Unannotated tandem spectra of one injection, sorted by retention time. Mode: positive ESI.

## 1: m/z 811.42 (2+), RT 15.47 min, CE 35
       m/z  Rel. Int.
=====================
    666.38        255
    680.22        554
    681.01        135
    722.77        164
    723.47         57
    728.21         61
    736.73       1000
    737.42        413
    788.40        306
    793.71        102
    994.38         37
   1065.60         37
   1066.60         63
   1164.57         92
   1165.58        231
   1166.59         93
   1221.65         42
   1222.49         90

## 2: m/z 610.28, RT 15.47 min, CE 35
       m/z  Rel. Int.
=====================
    195.23        136
    196.15         55
    236.20         89
    237.29         43
    365.18         87
    366.23        160
    368.18         55
    369.23         79
    397.26        525
    398.26       1000
    434.50         33
    436.15         58
    437.09        114
    448.15        480
    449.21        845
    578.26        378
    592.27         30
    593.28         46

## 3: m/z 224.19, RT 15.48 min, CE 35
       m/z  Rel. Int.
=====================
    121.32         63
    147.80         30
    154.23        110
    161.46         41
    162.23         34
    165.08         96
    178.08        116
    180.24         46
    183.20        108
    196.33         35
    203.77         32
    206.34        216
    207.20       1000
    214.84         30
    215.84         38

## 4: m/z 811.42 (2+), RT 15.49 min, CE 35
       m/z  Rel. Int.
=====================
    666.28        123
    667.14         55
    680.18        609
    680.92        168
    722.99        151
    728.09         92
    736.76       1000
    737.46        348
    788.51        252
    793.64        148
    794.50         54
   1065.52         52
   1066.51         93
   1164.72         99
   1165.57        197
   1166.60         58
   1221.46         54
   1222.52        100

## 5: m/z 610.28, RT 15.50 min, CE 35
       m/z  Rel. Int.
=====================
    195.14        166
    196.17         56
    236.18         64
    237.11         39
    365.16         50
    366.27        100
    368.17         90
    369.20        117
    397.19        498
    398.23       1000
    435.15         56
    436.13         80
    437.21        136
    448.17        639
    449.14        957
    578.18        460
    592.33         37
    593.28         41

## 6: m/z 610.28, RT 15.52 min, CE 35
       m/z  Rel. Int.
=====================
    195.09        100
    196.21         79
    236.25         70
    237.27         49
    365.16        112
    366.22        139
    368.21         91
    369.28        138
    397.18        649
    398.28       1000
    435.43         39
    436.19        100
    437.09        125
    448.17        667
    449.14        989
    577.26         57
    578.31        331
    592.23         38

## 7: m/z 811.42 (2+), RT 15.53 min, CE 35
       m/z  Rel. Int.
=====================
    666.48        156
    680.22        534
    680.93        121
    722.82        113
    728.14         77
    736.72       1000
    737.56        289
    788.53        209
    793.21         45
    793.82         76
    802.17         38
    994.49         35
   1065.62         36
   1066.51         82
   1164.42        118
   1165.47        150
   1166.55         57
   1222.49         82

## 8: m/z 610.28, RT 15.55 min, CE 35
       m/z  Rel. Int.
=====================
    174.24         36
    195.14        159
    196.21         54
    236.24         62
    237.20         40
    365.13         80
    366.20         99
    368.16         67
    369.24         84
    397.21        607
    398.25        856
    436.16        118
    437.20        103
    448.14        602
    449.16       1000
    577.34         63
    578.37        279
    592.14         56

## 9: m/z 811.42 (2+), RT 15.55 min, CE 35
       m/z  Rel. Int.
=====================
    666.43        194
    680.19        481
    680.98        170
    722.89        113
    728.19         69
    736.77       1000
    737.46        278
    788.48        167
    793.30         68
    794.07         74
    995.50         38
   1065.39         53
   1066.45         82
   1164.74        102
   1165.61        136
   1166.56         59
   1221.79         58
   1222.57         77

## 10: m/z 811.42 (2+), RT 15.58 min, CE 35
       m/z  Rel. Int.
=====================
    666.35        187
    680.19        558
    680.92        144
    722.87        114
    723.49         70
    727.70         43
    728.39         45
    736.76       1000
    737.45        353
    788.52        253
    793.25         48
    793.99         67
   1066.47         74
   1164.57         81
   1165.53        192
   1166.58         74
   1221.65         45
   1222.52         89

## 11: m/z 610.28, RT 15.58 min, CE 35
       m/z  Rel. Int.
=====================
    195.11        193
    196.19         63
    236.13        103
    237.21         41
    365.18        108
    366.30        124
    368.25         91
    369.23         92
    397.25        799
    398.25        939
    436.19        116
    437.27        129
    448.24        891
    449.23       1000
    577.24        117
    578.23        365
    592.31         42
    593.40         51

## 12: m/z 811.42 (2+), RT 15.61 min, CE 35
       m/z  Rel. Int.
=====================
    666.24        124
    667.04         47
    679.80        114
    680.42        411
    722.63         97
    723.41         59
    728.16         62
    736.91       1000
    737.87         63
    788.30        163
    788.94         68
    793.66         75
    995.45         46
   1066.58         51
   1164.48         61
   1165.46        167
   1166.62         47
   1222.63         51

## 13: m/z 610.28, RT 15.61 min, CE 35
       m/z  Rel. Int.
=====================
    195.15        151
    196.22         55
    236.18         69
    365.26         69
    366.22        125
    368.20         79
    369.19         55
    397.20        640
    398.24       1000
    435.29         31
    436.18         98
    437.10        125
    448.22        693
    449.26        898
    577.16         58
    578.29        356
    592.20         33
    593.29         31

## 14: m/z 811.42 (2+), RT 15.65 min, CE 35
       m/z  Rel. Int.
=====================
    308.22         47
    666.37        179
    680.28        563
    680.98        176
    722.98        218
    728.06         75
    736.74       1000
    737.47        324
    788.30        161
    789.04         66
    793.48         95
    794.12         55
   1066.42        101
   1164.65         86
   1165.55        204
   1166.50         58
   1221.62         49
   1222.49         97

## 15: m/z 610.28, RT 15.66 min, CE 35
       m/z  Rel. Int.
=====================
    174.34         30
    195.16        174
    196.16         76
    236.23         82
    365.21         98
    366.18        119
    368.18         82
    369.25         70
    397.17        606
    398.19        906
    435.49         40
    436.37        101
    437.23        133
    448.14        638
    449.22       1000
    577.39         77
    578.34        304
    592.23         37

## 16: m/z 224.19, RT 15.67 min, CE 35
       m/z  Rel. Int.
=====================
    142.18         48
    154.20         73
    160.19         43
    162.37         44
    165.31         94
    178.30        278
    178.99         46
    180.16         52
    182.11         53
    183.11        369
    192.88         46
    196.25         59
    203.37         38
    206.06        541
    207.11       1000
    208.02         73
    211.94         33
    215.45         59

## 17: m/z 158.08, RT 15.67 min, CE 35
       m/z  Rel. Int.
=====================
    112.19        880
    116.30         31
    140.06       1000

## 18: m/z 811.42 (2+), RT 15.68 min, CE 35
       m/z  Rel. Int.
=====================
    666.14        102
    666.82         69
    680.35        645
    681.36         36
    722.87        142
    727.78         38
    736.75       1000
    737.46        305
    788.49        277
    793.69        155
    994.47         36
    995.50         48
   1065.39         46
   1066.49         81
   1164.49         77
   1165.55        180
   1166.56         57
   1222.52         86

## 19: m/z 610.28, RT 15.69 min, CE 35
       m/z  Rel. Int.
=====================
    195.08        144
    196.16         48
    236.07         76
    237.20         39
    365.18         72
    366.24        135
    368.18         80
    369.24         85
    397.17        651
    398.23        945
    436.17         87
    437.14        107
    448.18        620
    449.26       1000
    577.28         59
    578.29        370
    592.27         54
    593.26         38

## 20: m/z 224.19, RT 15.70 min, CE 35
       m/z  Rel. Int.
=====================
    153.24         62
    154.17         47
    156.78         42
    162.21         42
    164.99        174
    168.21         43
    178.21        308
    180.30         34
    183.01        419
    188.24         36
    193.05         43
    200.80         45
    206.04        515
    207.20       1000
    209.77         83
    215.47        112

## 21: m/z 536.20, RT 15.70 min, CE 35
       m/z  Rel. Int.
=====================
    177.19       1000
    195.17        789
    261.10        142
    288.25        182
    324.93        143
    338.89        304
    348.00        182
    356.11        393
    356.75        198
    377.81        166
    418.85        464
    429.08        636
    446.90        606
    492.05        176
    500.24        225
    510.59        146
    517.42        293
    518.38        316

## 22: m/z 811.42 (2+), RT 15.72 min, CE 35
       m/z  Rel. Int.
=====================
    666.20        141
    666.99         39
    680.21        425
    680.94        104
    723.07        104
    728.47         32
    736.36        116
    736.98       1000
    788.53        215
    793.57        118
    794.39         32
   1065.46         42
   1066.53         64
   1164.50         86
   1165.51        149
   1166.59         59
   1221.61         32
   1222.48         52

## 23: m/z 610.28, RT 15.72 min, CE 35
       m/z  Rel. Int.
=====================
    174.22         41
    195.10        171
    196.16         60
    224.14         32
    236.16         69
    365.20         76
    366.24        150
    368.37         85
    369.26         70
    397.22        594
    398.24       1000
    435.98        120
    437.21        110
    448.17        693
    449.19        970
    577.50         95
    578.37        325
    592.42         32

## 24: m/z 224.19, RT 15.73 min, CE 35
       m/z  Rel. Int.
=====================
    120.35         74
    161.20         36
    162.07         52
    165.16         83
    175.16         44
    178.32        151
    180.31         44
    181.11         33
    182.06         39
    183.04        257
    195.97        103
    201.27         38
    205.94        566
    207.18       1000
    215.04         92
    215.84        130
    218.15         33
    223.95         35

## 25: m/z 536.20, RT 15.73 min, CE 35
       m/z  Rel. Int.
=====================
    177.20        620
    187.10        173
    195.13        840
    223.18        125
    275.95        147
    338.90        120
    354.74        130
    356.04        306
    429.11       1000
    442.30        119
    447.31        351
    455.22        156
    468.02        171
    492.04        450
    495.50        186
    498.52        214
    518.39        321
    526.64        178

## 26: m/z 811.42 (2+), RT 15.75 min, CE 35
       m/z  Rel. Int.
=====================
    665.97         73
    666.57        133
    679.91        211
    680.58        478
    722.81        148
    723.52         46
    727.79         40
    728.62         45
    736.77       1000
    737.48        295
    788.28        212
    789.07         77
    793.72        112
   1065.44         41
   1066.46         71
   1164.51        113
   1165.56        211
   1222.58         92

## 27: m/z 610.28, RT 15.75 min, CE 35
       m/z  Rel. Int.
=====================
    195.09        150
    196.22         65
    224.31         46
    236.28         93
    237.29         50
    365.38         78
    366.23        137
    368.24         55
    369.28        102
    397.23        461
    398.21       1000
    436.25         95
    437.24        108
    448.21        557
    449.19        912
    577.49         61
    578.31        303
    592.37         46

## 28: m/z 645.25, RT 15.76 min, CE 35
       m/z  Rel. Int.
=====================
    267.18        182
    285.15        463
    303.23       1000
    417.31         46
    436.33         69
    465.01        750
    483.03        254
    523.10         32
    565.98         32
    626.78        398
    627.49         40
    628.33         31
    628.94         54

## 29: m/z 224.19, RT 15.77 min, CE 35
       m/z  Rel. Int.
=====================
     93.39         33
    136.30         42
    138.23         36
    153.33         41
    154.21         48
    162.15         46
    165.06        231
    167.82         47
    169.31         35
    178.32        168
    182.90        414
    192.18         41
    192.96         35
    197.10         53
    206.03        886
    207.18       1000
    215.08        128
    215.91         40

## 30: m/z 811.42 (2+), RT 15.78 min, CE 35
       m/z  Rel. Int.
=====================
    666.35        170
    680.24        475
    680.86        109
    722.67        125
    723.39         59
    728.32         57
    736.91       1000
    737.98         35
    788.48        186
    793.58         71
    995.49         35
   1065.58         43
   1066.51         68
   1164.48         89
   1165.55        138
   1166.57         46
   1221.58         49
   1222.55         60

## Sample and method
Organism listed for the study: Spinacia oleracea
Acquired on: LTQ-FT (Thermo Fisher Scientific)
This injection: tissue: leaf; cultivar: Nihon; organism: Spinacia oleracea
Data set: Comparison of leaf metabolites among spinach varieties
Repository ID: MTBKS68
